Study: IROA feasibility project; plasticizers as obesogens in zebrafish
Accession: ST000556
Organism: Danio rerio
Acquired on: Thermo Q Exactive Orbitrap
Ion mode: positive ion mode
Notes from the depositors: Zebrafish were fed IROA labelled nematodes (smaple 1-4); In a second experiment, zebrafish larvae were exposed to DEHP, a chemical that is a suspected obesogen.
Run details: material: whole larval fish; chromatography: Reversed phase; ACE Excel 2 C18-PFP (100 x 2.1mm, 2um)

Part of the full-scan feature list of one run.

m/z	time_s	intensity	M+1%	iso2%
171.065	405	4.9e4	-	-
189.076	405	4.9e4	-	-
112.050	405	6.0e4	-	-
70.514	405	4.2e4	-	-
234.123	405	9.2e4	14	8
303.166	406	4.2e4	-	-
243.125	406	1.3e5	-	-
233.092	406	6.4e4	-	-
171.060	406	4.3e4	-	-
320.185	407	5.2e4	36	-
283.086	407	2.5e5	23	-
203.139	407	7.4e4	-	-
152.107	407	4.8e4	-	-
99.014	407	1.4e5	-	-
90.503	408	8.2e4	-	-
159.065	408	7.7e4	-	-
255.157	408	5.5e4	26	-
186.149	409	5.7e4	-	-
248.124	409	3.1e5	-	-
260.160	409	6.1e4	-	-
159.112	409	4.2e4	-	-
240.105	409	1.5e5	15	-
117.091	409	4.3e4	-	-
116.546	409	4.3e4	-	-
180.159	409	8.8e4	-	-
77.999	409	6.9e4	-	-
152.128	409	6.2e4	-	-
189.123	410	3.0e5	8	-
145.035	410	3.5e5	-	-
201.073	410	4.9e4	-	-
82.022	411	1.1e5	-	-
215.655	411	9.9e4	23	-
90.548	411	9.3e4	-	-
83.037	411	7.5e4	-	-
165.112	411	8.3e4	-	-
187.094	411	5.6e4	-	-
77.998	411	7.3e4	-	-
170.117	411	8.7e4	-	-
228.133	412	5.2e4	-	-
238.056	412	4.8e4	-	-
296.843	412	1.1e5	48	-
211.094	412	6.5e4	-	-
70.514	412	4.3e4	-	-
124.112	413	9.3e4	10	-
274.140	413	2.2e5	-	-
266.121	413	1.2e5	-	-
219.711	413	5.8e4	28	-
180.102	413	4.6e4	-	-
224.110	413	1.0e5	-	-
232.128	413	2.3e5	-	-
90.504	413	8.4e4	-	-
77.999	413	6.9e4	-	-
129.055	414	1.5e5	-	-
175.613	414	5.6e4	-	-
125.031	414	6.0e4	-	-
122.528	414	4.7e4	-	-
210.113	415	1.3e5	-	-
237.085	416	7.2e4	-	-
572.147	416	4.9e4	21	-
183.098	416	7.0e4	-	-
168.042	417	2.3e5	11	-
179.550	417	7.3e4	15	-
159.037	417	7.2e4	-	-
143.106	417	6.2e4	-	-
156.534	417	4.5e4	-	-
295.128	417	2.2e5	17	-
556.154	418	5.0e4	20	-
166.086	418	4.8e4	-	-
260.124	419	1.0e5	-	-
252.105	419	4.7e4	-	-
261.143	420	7.5e4	-	-
181.072	420	5.5e4	-	-
296.098	420	3.1e5	13	-
176.531	420	2.1e5	14	-
318.079	420	1.7e5	13	-
77.998	420	7.2e4	-	-
224.127	420	6.5e4	-	-
173.129	420	7.2e4	-	-
168.065	422	7.9e4	-	-
231.170	422	5.9e4	16	-
111.044	422	1.8e5	6	-
129.055	422	1.7e5	5	-
122.528	422	1.7e5	-	-
134.036	422	1.6e5	-	-
101.060	422	9.1e4	-	-
147.065	422	5.3e4	-	-
169.047	422	4.2e4	-	-
237.123	423	8.0e4	16	-
134.045	423	2.3e5	4	-
147.030	423	4.4e4	-	-
178.123	424	3.4e5	12	-
256.174	424	2.2e5	11	-
82.022	424	1.3e5	-	-
284.205	424	7.7e4	17	-
139.052	424	6.0e4	-	-
77.999	425	6.8e4	-	-
130.065	425	5.1e4	-	-
208.133	425	1.2e5	16	-
83.037	425	8.3e4	-	-
123.536	425	6.7e4	-	-
89.507	425	2.0e5	-	-
126.039	425	1.2e5	-	-
114.531	425	6.9e4	-	-
135.044	425	4.7e4	-	-
79.520	425	6.4e4	-	-
70.514	425	4.9e4	-	-
172.618	426	4.9e4	-	-
83.037	426	8.0e4	-	-
156.966	427	6.8e4	-	-
152.947	427	5.1e4	-	-
70.514	427	4.3e4	-	-
70.514	428	4.6e4	-	-
90.506	428	7.3e4	-	-
77.999	428	7.1e4	-	-
290.134	428	4.9e4	-	-
185.128	429	4.4e4	-	-
239.174	429	5.2e4	-	-
83.037	429	8.1e4	-	-
180.138	429	4.3e4	-	-
82.022	430	1.4e5	-	-
229.154	430	7.0e4	13	-
212.206	430	7.1e4	-	-
184.097	430	2.5e5	8	-
359.197	430	7.4e4	42	-
141.807	430	6.4e4	-	-
90.504	431	9.0e4	-	-
275.109	431	4.9e4	-	-
94.521	432	4.4e4	-	-
99.513	432	3.6e5	-	-
70.514	432	4.2e4	-	-
402.666	433	4.5e4	35	-
83.037	433	7.1e4	-	-
138.091	433	5.7e4	-	-
100.510	434	1.6e5	-	-
431.178	434	9.0e4	42	-
203.091	434	5.2e4	-	-
73.532	434	6.2e4	-	-
181.084	434	1.6e5	10	-
82.022	434	1.3e5	-	-
141.091	434	1.3e5	-	-
90.548	434	9.8e4	-	-
90.507	434	5.2e4	-	-
138.128	435	1.1e5	9	-
83.536	435	1.0e5	-	-
197.612	435	8.2e4	33	-
201.620	435	1.5e5	-	-
97.534	436	4.2e4	-	-
90.503	436	9.1e4	-	-
177.113	436	8.5e4	-	-
70.514	436	4.6e4	-	-
232.634	436	7.7e4	27	-
353.219	437	4.3e4	-	-
102.091	437	1.0e5	-	-
178.123	438	6.6e4	17	-
206.102	438	4.9e4	-	-
338.144	439	2.7e5	32	-
238.415	439	8.4e4	43	-
675.281	439	4.8e4	32	-
357.116	439	4.5e4	33	-
186.019	439	5.1e4	-	-
83.037	439	7.7e4	-	-
229.154	440	1.7e5	12	-
305.156	440	2.1e5	13	-
283.174	440	2.0e5	12	-
90.550	440	7.5e4	-	-
77.999	440	7.1e4	-	-
161.064	440	6.5e4	-	-
96.526	440	5.1e4	-	-
223.093	441	2.2e5	9	-
91.524	441	1.2e5	-	-
183.101	441	7.7e4	-	-
83.037	441	6.0e4	-	-
209.078	441	4.8e4	-	-
261.143	441	4.7e4	-	-
168.065	441	4.6e4	-	-
246.169	441	4.4e4	-	-
345.152	441	4.9e4	29	-
70.514	441	4.9e4	-	-
225.109	442	8.2e4	-	-
253.117	442	5.3e4	-	-
199.128	443	5.2e4	-	-
167.034	443	9.2e4	-	-
139.123	443	7.7e4	-	-
197.612	443	6.6e4	-	-
216.515	443	5.9e4	-	-
100.533	443	4.2e4	-	-
341.155	443	2.2e5	21	-
111.541	443	1.4e5	-	-
108.536	443	1.1e5	-	-
190.036	443	1.1e5	20	-
218.066	443	8.7e4	-	-
174.516	443	7.4e4	-	-
340.062	443	6.6e4	-	-
254.088	443	6.1e4	-	-
323.057	443	5.7e4	-	-
189.056	443	5.5e4	-	-
97.029	443	5.3e4	-	-
610.165	443	4.7e4	65	-
175.021	443	4.7e4	-	-
113.035	443	4.5e4	-	-
